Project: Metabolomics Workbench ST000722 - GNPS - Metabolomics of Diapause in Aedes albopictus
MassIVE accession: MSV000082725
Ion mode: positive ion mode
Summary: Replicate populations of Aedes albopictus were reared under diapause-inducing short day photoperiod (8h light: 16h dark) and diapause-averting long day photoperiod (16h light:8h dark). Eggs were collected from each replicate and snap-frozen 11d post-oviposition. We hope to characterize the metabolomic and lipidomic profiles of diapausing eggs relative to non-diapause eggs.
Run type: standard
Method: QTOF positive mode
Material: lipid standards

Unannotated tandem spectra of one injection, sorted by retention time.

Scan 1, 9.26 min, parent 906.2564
>50%	906.2554
10-50%	221.0844,281.0513,341.0181,355.0696,429.0880
<10%	147.0656,207.0321,266.9991,295.1034,369.1219,400.9846,415.0362,489.0533,503.1068,577.1245,651.1436,889.2322

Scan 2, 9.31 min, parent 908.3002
>50%	355.0702,357.0682,429.0880,430.0898,431.0871
10-50%	207.0317,221.0842,222.0848,281.0514,282.0516,283.0491,295.1030,341.0179,342.0183,343.0159,356.0707,505.1042,891.2286

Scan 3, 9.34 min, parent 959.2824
>50%	959.2822
10-50%	680.6174,681.6256
<10%	69.0462,71.0616,301.1392,302.1439,663.4493,663.4705,664.4606,681.5016,822.4718,843.5729,882.5452,882.5781,899.4067,899.7347,942.6055

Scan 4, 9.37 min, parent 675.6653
>50%	640.6264
10-50%	360.3515,675.6625
<10%	658.6393

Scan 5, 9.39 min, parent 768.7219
>50%	768.7264
10-50%	223.0617,281.0504,297.0809,355.0681,356.0666,371.1017,372.0993,373.0992,447.1178,495.4142,750.7390
<10%	267.0038,341.0301,429.0836,431.0798,446.1206,579.5285

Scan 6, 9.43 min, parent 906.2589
>50%	906.2570
10-50%	355.0685,429.0874
<10%	147.0654,207.0318,221.0838,266.9982,281.0503,295.1018,341.0152,369.1198,400.9834,415.0354,489.0540,503.1060,577.1222,651.1419,889.2287

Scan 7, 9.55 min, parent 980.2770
>50%	980.2717
10-50%	281.0498,355.0683,429.0860,503.1043
<10%	147.0646,207.0310,221.0833,266.9979,295.1022,341.0166,369.1202,415.0346,489.0517,577.1187,725.1588,963.2468,977.1427

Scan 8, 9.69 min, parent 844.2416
>50%	844.2395
10-50%	281.0511,355.0685,356.0706,357.0669,371.1014,372.1010,373.0967
<10%	223.0648,282.0534,341.0176,358.0692,374.0994,429.0883,431.0848,445.1179,446.1209,447.1195

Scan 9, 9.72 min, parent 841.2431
>50%	355.0691,371.1018,841.2415
10-50%	223.0647,281.0491,297.0815,341.0162,429.0860,445.1169
<10%	207.0339,266.9989,356.0689,372.1050,415.0345,503.1021,519.1277,737.4162,781.1198

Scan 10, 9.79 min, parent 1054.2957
>50%	1054.2924
10-50%	281.0505,355.0690,429.0877,503.1057
<10%	147.0650,207.0315,221.0837,266.9980,295.1024,341.0175,369.1212,415.0345,577.1233,799.1797,1021.2355,1037.2657,1050.9287

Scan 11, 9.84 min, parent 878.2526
>50%	355.0692,371.0994,878.2590
10-50%	223.0625,267.0009,281.0504,297.0817,341.0203,429.0902,445.1176,503.0988
<10%	207.0321,221.0818,356.0640,372.1090,415.0584,445.1545,519.1439

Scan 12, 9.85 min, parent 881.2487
>50%	881.2504
10-50%	223.0614,281.0538,282.0499,355.0724,356.0651,357.0682,371.0995,372.1048,373.0960,429.0941,431.0951,445.1119,446.1222
<10%	297.0841,298.0887,341.0197,358.0793

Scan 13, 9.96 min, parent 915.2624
>50%	355.0691,371.1004,915.2585
10-50%	281.0505,341.0165,429.0874,445.1178
<10%	207.0319,221.0837,223.0630,266.9986,297.0815,356.0702,372.1014,415.0341,446.1201,503.1059,519.1367

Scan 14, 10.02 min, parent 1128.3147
>50%	1128.3115
10-50%	355.0693,429.0876
<10%	207.0316,221.0838,266.9987,281.0506,295.1027,341.0175,369.1214,415.0357,489.0537,503.1066,577.1240,651.1428,1095.2501,1111.2876,1124.7046

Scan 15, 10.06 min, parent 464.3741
>50%	74.0980,464.3708
10-50%	343.0111,447.1179
<10%	88.1132,149.0228,223.0653,282.0595,326.9819,341.0189,342.0344,343.0263,429.0863,429.1036,431.0800,431.0991,447.3521,447.3969

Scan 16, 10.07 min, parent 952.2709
>50%	355.0696,371.1011,952.2690
10-50%	281.0510,341.0172,429.0877,445.1197
<10%	207.0315,221.0844,223.0629,266.9987,297.0829,356.0705,372.1007,415.0333,430.0871,503.1061,519.1379

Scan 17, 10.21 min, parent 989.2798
>50%	355.0683,371.1006,989.2792
10-50%	281.0504,341.0172,429.0861,445.1191
<10%	221.0838,223.0625,266.9983,297.0814,356.0688,372.1017,415.0345,430.0891,446.1199,503.1062,519.1356

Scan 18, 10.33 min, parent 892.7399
>50%	827.6622,857.7073,892.7458
10-50%	323.1010,575.3796,845.6628,875.7067,875.7324
<10%	295.0640,351.1300,591.3732,593.4109,603.4201,815.5976,815.6453,845.7314,857.6586

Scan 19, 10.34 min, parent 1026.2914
>50%	1026.2909
10-50%	355.0692,371.1001,429.0898,445.1196
<10%	223.0660,267.0013,281.0520,297.0829,341.0161,356.0626,372.1037,415.0366,430.0977,446.1193,503.0899,503.1080,519.1523

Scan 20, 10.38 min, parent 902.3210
>50%	902.3177
10-50%	597.8600,613.8899,614.8964
<10%	596.8478,598.8511,598.8744,598.9011,609.8552

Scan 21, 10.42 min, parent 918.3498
>50%	613.8893,918.3480
10-50%	612.8838,614.8972
<10%	611.9058,615.5175,615.8929,915.4218

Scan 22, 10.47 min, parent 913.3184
>50%	913.3185
10-50%	608.8585,609.8640,610.8689,611.8765,612.8810
<10%	607.8524,613.8865

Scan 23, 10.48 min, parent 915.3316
>50%	915.3298
10-50%	610.8711,611.8774,612.8829
<10%	609.8636,613.8875,614.8900

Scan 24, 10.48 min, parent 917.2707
>50%	612.8835,613.8909
10-50%	611.8776
<10%	614.8926

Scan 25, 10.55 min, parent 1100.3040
>50%	1100.3086
10-50%	355.0696,371.1009,429.0884,445.1199
<10%	207.0321,221.0832,223.0653,266.9993,281.0507,297.0818,341.0172,356.0690,372.0999,415.0363,430.0799,503.1107,519.1415

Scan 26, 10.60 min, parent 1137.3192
>50%	1137.3170
10-50%	341.0174,355.0695,371.1004,429.0871,445.1187
<10%	221.0843,223.0608,266.9982,281.0497,295.1015,297.0820,372.1027,415.0329,430.0868,446.1158,503.1064,519.1324

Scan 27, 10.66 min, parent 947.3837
>50%	947.3871
10-50%	642.9268,643.9337,644.9415
<10%	609.8615,610.8692,611.8763,612.8829,613.8839,641.9390,645.9417

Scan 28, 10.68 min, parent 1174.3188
>50%	1174.3265
10-50%	355.0667,371.0986,429.0865,445.1185
<10%	207.0297,221.0804,266.9973,281.0517,295.1025,297.0799,341.0154,356.0757,372.1009,415.0394,503.1024,504.0995,519.1317

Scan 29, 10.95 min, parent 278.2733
>50%	149.0226
10-50%	98.9753,158.0117,205.0849
<10%	218.0294,218.0697,243.1267,261.2400

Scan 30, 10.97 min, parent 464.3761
>50%	74.0979,464.3716
10-50%	343.0190,431.0851
<10%	88.1127,102.1258,147.0672,149.0626,207.0347,223.0697,341.0111,429.0643,429.0828,429.1461,447.1042,447.1227,447.1447,447.3480

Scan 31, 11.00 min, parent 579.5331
>50%	301.1393
10-50%	579.5291

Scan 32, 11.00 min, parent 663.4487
>50%	663.4496
10-50%	495.2598,551.3185,551.3425,607.3903
<10%	383.1310,383.1592,439.1934,439.2048,551.3720,607.4240,661.3287

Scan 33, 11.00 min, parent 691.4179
>50%	413.2656
10-50%	301.1390,691.4131

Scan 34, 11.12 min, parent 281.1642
>50%	149.0228,150.0258,151.0278
10-50%	207.0898,281.1620
<10%	121.0286,122.0305,123.0326,205.0821,206.0872
